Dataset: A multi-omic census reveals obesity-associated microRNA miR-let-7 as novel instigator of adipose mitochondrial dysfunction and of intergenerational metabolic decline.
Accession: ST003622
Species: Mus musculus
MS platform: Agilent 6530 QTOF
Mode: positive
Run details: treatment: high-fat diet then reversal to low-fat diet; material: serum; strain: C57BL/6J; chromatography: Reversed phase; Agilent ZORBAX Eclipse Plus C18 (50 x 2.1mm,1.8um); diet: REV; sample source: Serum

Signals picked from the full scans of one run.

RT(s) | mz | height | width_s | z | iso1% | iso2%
287 | 249.111 | 1.0e3 | 3 | - | - | -
287 | 105.045 | 8.5e2 | 2 | - | - | -
287 | 446.156 | 6.9e2 | 2 | - | - | -
288 | 349.062 | 3.3e3 | 3 | - | - | -
288 | 395.147 | 2.9e3 | 2 | 1 | 27 | -
288 | 209.117 | 2.6e3 | 3 | - | - | -
288 | 402.017 | 1.2e3 | 2 | - | - | -
288 | 182.010 | 7.9e2 | 3 | - | - | -
288 | 1028.117 | 7.3e2 | 2 | - | - | -
288 | 1007.184 | 7.2e2 | 3 | - | - | -
288 | 1014.487 | 3.7e3 | 2 | 2 | 95 | -
288 | 624.219 | 9.7e2 | 3 | 1 | 37 | -
288 | 676.992 | 9.7e2 | 1 | - | - | -
288 | 601.264 | 9.6e2 | 3 | - | - | -
288 | 172.133 | 3.3e3 | 4 | - | - | -
288 | 1025.969 | 1.5e3 | 2 | - | - | -
288 | 262.111 | 1.1e3 | 3 | - | - | -
288 | 367.030 | 1.0e3 | 4 | - | - | -
288 | 676.669 | 8.2e2 | 2 | - | - | -
289 | 194.115 | 1.9e3 | 3 | - | - | -
289 | 679.123 | 1.8e3 | 3 | - | - | -
289 | 155.106 | 9.9e2 | 4 | - | - | -
289 | 122.963 | 8.0e2 | 4 | - | - | -
289 | 1013.303 | 7.4e2 | 3 | 2 | 114 | -
289 | 140.067 | 7.3e2 | 3 | - | - | -
289 | 1014.051 | 6.8e2 | 3 | - | - | -
289 | 281.175 | 3.1e3 | 1 | - | - | -
289 | 406.203 | 2.5e3 | 2 | 2 | 54 | -
289 | 835.388 | 8.9e2 | 2 | - | - | -
289 | 810.854 | 7.9e2 | 2 | - | - | -
289 | 473.476 | 7.7e2 | 2 | - | - | -
289 | 960.418 | 3.8e3 | 2 | 2 | 87 | -
289 | 635.290 | 2.6e3 | 2 | 3 | 100 | -
289 | 220.137 | 2.2e3 | 2 | - | - | -
289 | 631.295 | 2.0e3 | 2 | - | - | -
289 | 480.965 | 1.9e3 | 2 | - | - | -
289 | 811.040 | 9.4e2 | 3 | - | - | -
289 | 476.973 | 8.5e2 | 2 | - | - | -
289 | 476.725 | 7.8e2 | 2 | - | - | -
290 | 897.938 | 2.5e3 | 2 | 2 | 94 | -
290 | 480.714 | 1.8e3 | 2 | - | - | -
290 | 963.429 | 1.5e3 | 2 | 2 | 95 | -
290 | 966.434 | 1.4e3 | 2 | 2 | 144 | -
290 | 908.926 | 9.6e2 | 2 | 2 | 82 | -
290 | 702.218 | 7.9e2 | 3 | - | - | -
290 | 174.112 | 1.4e3 | 2 | - | - | -
290 | 676.199 | 8.8e2 | 4 | - | - | -
290 | 1013.548 | 7.6e2 | 2 | - | - | -
290 | 461.155 | 2.2e3 | 2 | - | - | -
290 | 483.136 | 2.1e3 | 1 | - | - | -
290 | 137.132 | 1.5e3 | 3 | - | - | -
290 | 439.169 | 1.4e3 | 2 | - | - | -
291 | 924.007 | 1.1e3 | 4 | - | - | -
291 | 676.041 | 7.5e2 | 2 | - | - | -
291 | 655.666 | 2.0e3 | 2 | 3 | 152 | -
291 | 158.964 | 1.0e3 | 2 | - | - | -
291 | 922.449 | 8.5e2 | 1 | - | - | -
291 | 993.985 | 2.4e3 | 1 | 2 | 103 | -
291 | 481.246 | 1.8e3 | 2 | 1 | 37 | -
291 | 208.097 | 1.4e3 | 1 | - | - | -
291 | 273.167 | 8.7e2 | 2 | - | - | -
292 | 983.988 | 4.1e3 | 2 | - | - | -
292 | 245.138 | 2.8e3 | 2 | - | - | -
292 | 860.661 | 9.8e2 | 2 | - | - | -
292 | 983.185 | 3.2e3 | 3 | - | - | -
292 | 819.076 | 1.5e3 | 2 | - | - | -
292 | 663.342 | 8.7e2 | 2 | - | - | -
292 | 788.930 | 8.2e2 | 2 | - | - | -
292 | 819.747 | 7.1e2 | 2 | - | - | -
292 | 354.154 | 3.6e3 | 2 | 1 | 28 | -
292 | 116.071 | 3.0e3 | 2 | - | - | -
292 | 395.146 | 1.8e3 | 2 | - | - | -
292 | 418.137 | 9.8e2 | 2 | - | - | -
292 | 392.108 | 7.4e2 | 2 | - | - | -
292 | 714.342 | 7.2e2 | 1 | - | - | -
293 | 206.084 | 1.8e3 | 2 | - | - | -
293 | 1041.998 | 1.5e3 | 1 | - | - | -
293 | 505.182 | 1.0e3 | 1 | - | - | -
293 | 184.133 | 9.0e2 | 1 | - | - | -
293 | 627.347 | 1.3e3 | 1 | - | - | -
293 | 980.906 | 3.7e3 | 1 | - | - | -
293 | 981.333 | 3.4e3 | 2 | - | - | -
293 | 304.191 | 3.4e3 | 2 | - | - | -
293 | 981.463 | 2.4e3 | 2 | - | - | -
293 | 461.155 | 2.0e3 | 2 | - | - | -
293 | 392.253 | 1.2e3 | 2 | - | - | -
293 | 76.040 | 1.0e3 | 1 | - | - | -
293 | 439.170 | 8.5e2 | 1 | - | - | -
294 | 745.198 | 4.0e3 | 1 | - | - | -
294 | 980.613 | 1.7e3 | 2 | - | - | -
294 | 405.037 | 1.3e3 | 2 | - | - | -
294 | 125.000 | 8.4e2 | 3 | - | - | -
294 | 755.153 | 1.6e3 | 2 | - | - | -
294 | 723.216 | 1.4e3 | 1 | - | - | -
294 | 165.091 | 7.4e2 | 2 | - | - | -
296 | 137.132 | 1.1e3 | 2 | - | - | -
297 | 296.149 | 7.0e2 | 2 | - | - | -
297 | 807.257 | 7.6e2 | 2 | - | - | -
298 | 461.152 | 1.4e3 | 2 | - | - | -
298 | 968.502 | 8.7e2 | 2 | - | - | -
298 | 807.413 | 8.0e2 | 2 | - | - | -
298 | 1021.503 | 1.4e3 | 2 | - | - | -
298 | 1021.222 | 1.1e3 | 2 | - | - | -
299 | 304.176 | 1.7e3 | 2 | - | - | -
299 | 505.180 | 1.8e3 | 2 | 1 | 21 | -
299 | 326.156 | 1.3e3 | 1 | - | - | -
300 | 209.118 | 7.5e2 | 2 | - | - | -
300 | 125.000 | 2.4e3 | 3 | - | - | -
300 | 165.091 | 1.1e3 | 3 | - | - | -
300 | 843.203 | 3.7e3 | 2 | 1 | 45 | 19
300 | 827.234 | 2.7e3 | 2 | 1 | 45 | -
300 | 337.164 | 1.1e3 | 4 | - | - | -
300 | 855.225 | 8.7e2 | 3 | 1 | 36 | -
300 | 217.053 | 8.7e2 | 3 | - | - | -
301 | 449.066 | 2.5e3 | 4 | - | - | -
301 | 77.040 | 1.4e3 | 3 | - | - | -
301 | 337.161 | 1.1e3 | 3 | - | - | -
301 | 867.366 | 1.9e3 | 2 | - | - | -
301 | 100.076 | 1.7e3 | 8 | - | - | -
301 | 845.837 | 1.2e3 | 2 | - | - | -
301 | 845.630 | 1.0e3 | 3 | - | - | -
302 | 122.055 | 1.5e3 | 6 | - | - | -
302 | 423.200 | 7.8e2 | 3 | - | - | -
302 | 846.037 | 1.2e3 | 4 | - | - | -
302 | 455.082 | 1.0e3 | 3 | - | - | -
302 | 354.153 | 7.2e2 | 3 | - | - | -
303 | 549.207 | 1.4e3 | 4 | - | - | -
303 | 158.001 | 8.0e2 | 4 | - | - | -
304 | 121.138 | 9.1e2 | 5 | - | - | -
304 | 484.139 | 2.1e3 | 1 | - | - | -
304 | 114.067 | 9.5e2 | 8 | - | - | -
304 | 169.025 | 1.2e3 | 3 | - | - | -
304 | 916.288 | 9.0e2 | 2 | - | - | -
305 | 931.255 | 2.9e3 | 2 | 1 | 60 | -
305 | 493.092 | 2.8e3 | 3 | 1 | 31 | -
305 | 125.000 | 2.5e3 | 2 | - | - | -
305 | 165.092 | 1.4e3 | 2 | - | - | -
305 | 878.322 | 9.1e2 | 1 | - | - | -
305 | 418.129 | 8.7e2 | 3 | - | - | -
305 | 239.064 | 7.7e2 | 2 | - | - | -
305 | 98.984 | 7.7e2 | 2 | - | - | -
305 | 77.039 | 1.3e3 | 3 | - | - | -
305 | 290.139 | 1.0e3 | 2 | - | - | -
305 | 499.108 | 1.4e3 | 3 | - | - | -
305 | 943.280 | 1.1e3 | 2 | 1 | 31 | -
306 | 137.132 | 1.6e3 | 2 | - | - | -
306 | 972.688 | 6.8e2 | 2 | - | - | -
307 | 968.917 | 1.6e3 | 2 | - | - | -
308 | 165.093 | 6.7e2 | 6 | - | - | -
308 | 1019.309 | 1.1e3 | 1 | - | - | -
308 | 425.215 | 6.9e2 | 3 | - | - | -
309 | 537.118 | 2.0e3 | 3 | - | - | -
309 | 1025.327 | 1.4e3 | 2 | 1 | 43 | -
309 | 500.228 | 1.7e3 | 3 | 1 | 31 | -
309 | 216.158 | 7.1e2 | 1 | - | - | -
310 | 543.137 | 1.6e3 | 3 | - | - | -
310 | 1031.329 | 7.1e2 | 2 | - | - | -
310 | 107.070 | 1.1e3 | 2 | - | - | -
311 | 163.133 | 4.0e3 | 3 | - | - | -
311 | 185.114 | 1.9e3 | 3 | - | - | -
311 | 582.154 | 9.6e2 | 3 | - | - | -
311 | 98.983 | 7.2e2 | 3 | - | - | -
311 | 581.144 | 3.3e3 | 2 | 1 | 39 | -
311 | 124.999 | 1.9e3 | 5 | - | - | -
311 | 291.077 | 1.2e3 | 3 | - | - | -
312 | 536.764 | 3.2e3 | 2 | 2 | 57 | -
312 | 77.041 | 8.3e2 | 3 | - | - | -
312 | 351.126 | 7.1e2 | 4 | - | - | -
312 | 587.163 | 2.8e3 | 3 | 1 | 27 | -
313 | 351.119 | 8.6e2 | 3 | - | - | -
314 | 625.171 | 2.1e3 | 3 | 1 | 39 | -
314 | 313.091 | 1.3e3 | 1 | - | - | -
314 | 121.140 | 1.1e3 | 7 | - | - | -
315 | 182.985 | 7.0e2 | 4 | - | - | -
316 | 327.116 | 9.8e2 | 3 | - | - | -
316 | 675.215 | 2.9e3 | 2 | 1 | 34 | -
316 | 661.250 | 1.5e3 | 2 | - | - | -
316 | 669.199 | 1.4e3 | 2 | 1 | 43 | -
316 | 133.086 | 2.7e3 | 1 | - | - | -
316 | 245.115 | 2.3e3 | 2 | - | - | -
316 | 89.060 | 1.5e3 | 2 | - | - | -
316 | 145.121 | 1.2e3 | 2 | - | - | -
317 | 1000.252 | 2.6e3 | 2 | - | - | -
317 | 1000.005 | 1.7e3 | 2 | 2 | 104 | -
317 | 143.035 | 1.3e3 | 15 | - | - | -
317 | 1000.759 | 1.1e3 | 2 | - | - | -
317 | 417.127 | 7.0e2 | 3 | - | - | -
318 | 719.234 | 1.0e3 | 2 | - | - | -
319 | 308.147 | 8.8e2 | 2 | - | - | -
319 | 232.099 | 9.3e2 | 5 | - | - | -
320 | 741.286 | 2.8e3 | 2 | 1 | 41 | -
320 | 158.003 | 1.2e3 | 10 | - | - | -
321 | 143.032 | 1.3e3 | 2 | - | - | -
321 | 748.354 | 2.0e3 | 2 | 1 | 29 | -
321 | 165.090 | 1.0e3 | 3 | - | - | -
321 | 205.084 | 3.2e3 | 2 | - | - | -
321 | 382.697 | 2.3e3 | 2 | 2 | 39 | -
321 | 121.139 | 1.4e3 | 8 | - | - | -
321 | 89.060 | 1.1e3 | 2 | - | - | -
321 | 121.169 | 8.2e2 | 12 | - | - | -
